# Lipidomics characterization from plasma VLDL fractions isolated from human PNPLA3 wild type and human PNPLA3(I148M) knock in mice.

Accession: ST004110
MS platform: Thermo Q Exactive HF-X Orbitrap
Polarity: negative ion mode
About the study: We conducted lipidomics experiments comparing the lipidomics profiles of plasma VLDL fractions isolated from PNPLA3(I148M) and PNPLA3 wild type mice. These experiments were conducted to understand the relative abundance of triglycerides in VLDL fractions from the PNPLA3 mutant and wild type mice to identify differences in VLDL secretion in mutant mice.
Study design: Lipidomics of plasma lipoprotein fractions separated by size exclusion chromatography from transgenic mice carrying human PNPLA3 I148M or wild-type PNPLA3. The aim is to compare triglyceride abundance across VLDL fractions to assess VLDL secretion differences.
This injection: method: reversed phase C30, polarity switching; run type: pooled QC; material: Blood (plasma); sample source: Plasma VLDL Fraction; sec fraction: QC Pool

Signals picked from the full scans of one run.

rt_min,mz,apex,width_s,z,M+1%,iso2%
12.86,249.214,2.3e5,7,-,-,-
12.86,536.930,2.0e5,65,-,-,-
12.86,694.959,1.7e5,17,-,-,-
12.86,897.568,1.6e5,12,-,-,-
12.86,910.555,1.6e5,7,-,-,-
12.86,794.635,1.4e5,16,-,-,-
12.86,819.552,1.3e5,11,-,-,-
12.86,299.919,1.2e5,21,-,-,-
12.86,345.983,1.1e5,10,-,-,-
12.86,222.878,1.1e5,14,-,-,-
12.86,485.162,1.1e5,14,-,-,-
12.86,222.000,8.8e4,33,-,-,-
12.88,369.103,2.0e5,54,-,-,-
12.88,1074.512,1.8e5,15,-,-,-
12.88,640.811,1.5e5,32,-,-,-
12.88,1021.549,1.3e5,11,-,-,-
12.88,879.597,1.1e5,11,-,-,-
12.88,399.150,1.0e5,17,-,-,-
12.89,634.881,1.0e5,40,-,-,-
12.89,301.525,9.6e4,9,-,-,-
12.89,571.894,8.9e4,10,-,-,-
12.90,688.958,2.2e5,20,-,-,-
12.90,768.556,1.8e5,12,1,52,-
12.90,829.628,9.7e4,9,-,-,-
12.92,896.565,2.8e5,10,-,-,-
12.92,878.593,1.9e5,11,-,-,-
12.92,964.553,1.2e5,8,-,-,-
12.92,231.049,9.2e4,5,-,-,-
12.95,249.964,1.4e5,5,-,-,-
12.95,835.535,9.0e4,6,-,-,-
12.97,1366.980,1.2e5,11,-,-,-
12.97,248.827,1.2e5,18,-,-,-
12.97,1733.947,1.0e5,17,-,-,-
12.97,244.993,8.4e4,8,-,-,-
12.98,834.568,2.1e5,9,-,-,-
12.98,838.949,1.5e5,15,-,-,-
12.98,756.946,1.1e5,15,-,-,-
12.98,1833.937,9.0e4,11,-,-,-
12.98,280.090,8.4e4,15,-,-,-
12.99,523.510,9.4e4,9,-,-,-
13.01,249.964,1.6e5,4,-,-,-
13.01,762.603,9.7e4,8,-,-,-
13.01,743.596,8.6e4,26,-,-,-
13.02,384.936,3.5e5,14,-,-,-
13.04,222.878,9.4e4,3,-,-,-
13.04,452.924,8.9e4,13,-,-,-
13.05,296.982,2.4e5,16,-,-,-
13.05,325.184,1.0e5,21,-,-,-
13.07,280.940,3.6e5,13,-,-,-
13.07,331.973,1.5e5,15,-,-,-
13.07,249.120,1.2e5,18,-,-,-
13.07,1165.989,9.5e4,14,-,-,-
13.08,719.588,1.5e5,20,-,-,-
13.08,446.907,1.3e5,14,-,-,-
13.08,237.076,8.4e4,9,-,-,-
13.10,864.581,3.3e5,16,-,-,-
13.10,248.830,1.4e5,42,-,-,-
13.11,224.882,1.9e5,12,-,-,-
13.11,249.964,1.9e5,6,-,-,-
13.11,295.036,9.0e4,21,-,-,-
13.13,935.587,1.2e5,4,-,-,-
13.13,468.451,8.5e4,12,-,-,-
13.14,1866.944,1.9e5,14,-,-,-
13.14,736.583,1.5e5,19,-,-,-
13.16,554.874,3.1e5,13,-,-,-
13.16,414.125,1.9e5,18,-,-,-
13.16,840.577,1.9e5,10,1,56,-
13.16,427.156,1.6e5,14,-,-,-
13.16,995.551,1.5e5,14,-,-,-
13.16,1618.197,1.2e5,7,1,117,-
13.16,694.958,1.1e5,17,-,-,-
13.16,1070.560,1.1e5,5,-,-,-
13.16,474.908,9.8e4,6,-,-,-
13.16,221.154,9.1e4,28,-,-,-
13.17,470.939,3.4e5,11,1,41,52
13.17,880.619,3.1e5,12,1,54,-
13.17,484.955,2.7e5,11,-,-,-
13.17,690.956,1.8e5,13,-,-,-
13.17,466.945,1.7e5,11,-,-,-
13.17,542.856,1.7e5,10,-,-,-
13.17,1063.539,1.6e5,6,-,-,-
13.17,844.949,1.6e5,12,-,-,-
13.17,209.154,1.5e5,12,-,-,-
13.17,469.427,1.4e5,11,-,-,-
13.17,572.822,1.0e5,13,-,-,-
13.17,621.868,9.3e4,26,-,-,-
13.19,793.631,3.3e5,12,1,53,-
13.19,814.601,3.3e5,14,1,47,-
13.19,513.452,2.7e5,10,1,50,-
13.19,492.856,2.0e5,13,-,-,-
13.19,948.605,1.8e5,10,-,-,-
13.19,480.961,1.7e5,6,-,-,-
13.19,522.911,1.6e5,11,-,-,-
13.19,249.964,1.4e5,5,-,-,-
13.19,486.424,1.4e5,8,-,-,-
13.19,548.883,1.4e5,8,-,-,-
13.19,569.514,1.4e5,16,-,-,-
13.19,540.836,1.1e5,6,-,-,-
13.19,504.878,1.0e5,15,-,-,-
13.19,512.477,9.4e4,24,-,-,-
13.19,644.961,9.3e4,15,-,-,-
13.20,606.849,3.2e5,146,-,-,-
13.20,482.958,3.1e5,12,-,-,-
13.20,927.564,3.0e5,10,1,50,-
13.20,770.962,2.2e5,12,-,-,-
13.20,1638.155,2.0e5,8,1,94,-
13.20,611.562,1.9e5,14,-,-,-
13.20,772.959,1.8e5,12,-,-,-
13.20,744.955,1.4e5,15,-,-,-
13.20,236.106,1.4e5,6,-,-,-
13.20,588.836,1.3e5,15,-,-,-
13.20,494.853,1.2e5,13,-,-,-
13.20,532.932,1.1e5,16,-,-,-
13.20,1016.594,9.0e4,11,-,-,-
13.22,583.530,3.2e5,15,1,52,-
13.22,541.483,2.6e5,9,-,-,-
13.22,574.885,2.5e5,43,-,-,-
13.22,485.421,2.5e5,12,-,-,-
13.22,1021.526,2.3e5,8,1,44,-
13.22,490.859,2.1e5,9,-,-,-
13.22,224.879,2.1e5,5,-,-,-
13.22,506.872,1.8e5,8,-,-,-
13.22,795.594,1.7e5,10,-,-,-
13.22,1069.555,1.6e5,13,-,-,-
13.22,556.872,1.5e5,12,-,-,-
13.22,486.952,1.4e5,10,-,-,-
13.22,911.584,1.4e5,12,-,-,-
13.22,470.913,1.2e5,15,-,-,-
13.22,290.120,1.2e5,20,-,-,-
13.22,566.893,9.5e4,6,-,-,-
13.23,248.949,3.0e5,6,-,-,-
13.23,740.525,2.3e5,9,1,57,-
13.23,500.907,2.1e5,10,-,-,-
13.23,514.922,2.0e5,10,-,-,-
13.23,484.446,1.7e5,20,-,-,-
13.23,221.388,1.6e5,7,-,-,-
13.23,460.892,1.6e5,10,-,-,-
13.23,471.405,1.3e5,12,-,-,-
13.23,584.841,1.3e5,11,-,-,-
13.23,508.869,1.2e5,10,-,-,-
13.23,1015.510,1.2e5,7,-,-,-
13.23,639.594,1.1e5,16,-,-,-
13.23,357.153,1.1e5,6,-,-,-
13.23,1366.978,9.3e4,7,-,-,-
13.23,221.639,9.1e4,4,-,-,-
13.23,485.162,8.5e4,18,-,-,-
13.24,896.566,2.9e5,9,-,-,-
13.24,837.586,1.6e5,10,-,-,-
13.24,768.557,1.5e5,7,-,-,-
13.24,457.167,1.3e5,14,-,-,-
13.24,797.182,1.2e5,6,-,-,-
13.24,242.177,9.9e4,18,-,-,-
13.24,222.000,9.5e4,48,-,-,-
13.24,428.964,9.3e4,7,-,-,-
13.26,622.862,2.8e5,128,-,-,-
13.26,249.963,1.2e5,7,-,-,-
13.26,576.883,1.0e5,24,-,-,-
13.27,878.594,1.1e5,16,-,-,-
13.29,249.051,3.6e5,12,-,-,-
13.29,836.583,3.1e5,14,-,-,-
13.29,790.564,2.3e5,11,1,42,-
13.29,897.569,1.2e5,13,-,-,-
13.29,612.565,1.1e5,21,-,-,-
13.29,345.983,8.9e4,19,-,-,-
13.30,248.945,3.4e5,21,-,-,-
13.30,540.924,1.3e5,25,-,-,-
13.30,509.495,1.1e5,43,-,-,-
13.30,295.036,8.7e4,8,-,-,-
13.32,862.599,1.8e5,12,-,-,-
13.32,582.909,1.4e5,47,-,-,-
13.32,413.091,1.0e5,30,-,-,-
13.32,301.115,9.9e4,21,-,-,-
13.32,342.053,9.6e4,55,-,-,-
13.32,634.882,8.5e4,33,-,-,-
13.33,855.598,2.9e5,15,1,39,-
13.33,243.061,9.8e4,45,-,-,-
13.35,304.914,1.0e5,10,-,-,-
13.35,400.110,9.0e4,11,-,-,-
13.35,313.047,8.8e4,16,-,-,-
13.38,772.531,3.1e5,8,1,48,-
13.38,249.964,1.8e5,7,-,-,-
13.41,248.939,3.3e5,9,-,-,-
13.41,840.947,1.3e5,104,-,-,-
13.41,250.981,1.1e5,11,-,-,-
13.41,218.078,8.5e4,26,-,-,-
13.42,249.213,2.0e5,9,-,-,-
13.42,249.963,1.7e5,12,-,-,-
13.45,248.949,2.8e5,26,-,-,-
13.45,253.089,8.5e4,11,-,-,-
13.46,452.923,1.2e5,55,-,-,-
13.49,248.827,1.4e5,37,-,-,-
13.49,756.947,9.0e4,26,-,-,-
13.51,777.542,2.0e5,8,-,-,-
13.51,280.090,1.1e5,23,-,-,-
13.52,708.548,2.4e5,8,-,-,-
13.52,249.964,2.0e5,20,-,-,-
13.52,845.530,1.1e5,4,-,-,-
13.55,1733.945,1.4e5,43,-,-,-
13.55,249.014,1.0e5,9,-,-,-
13.57,247.795,1.2e5,49,-,-,-
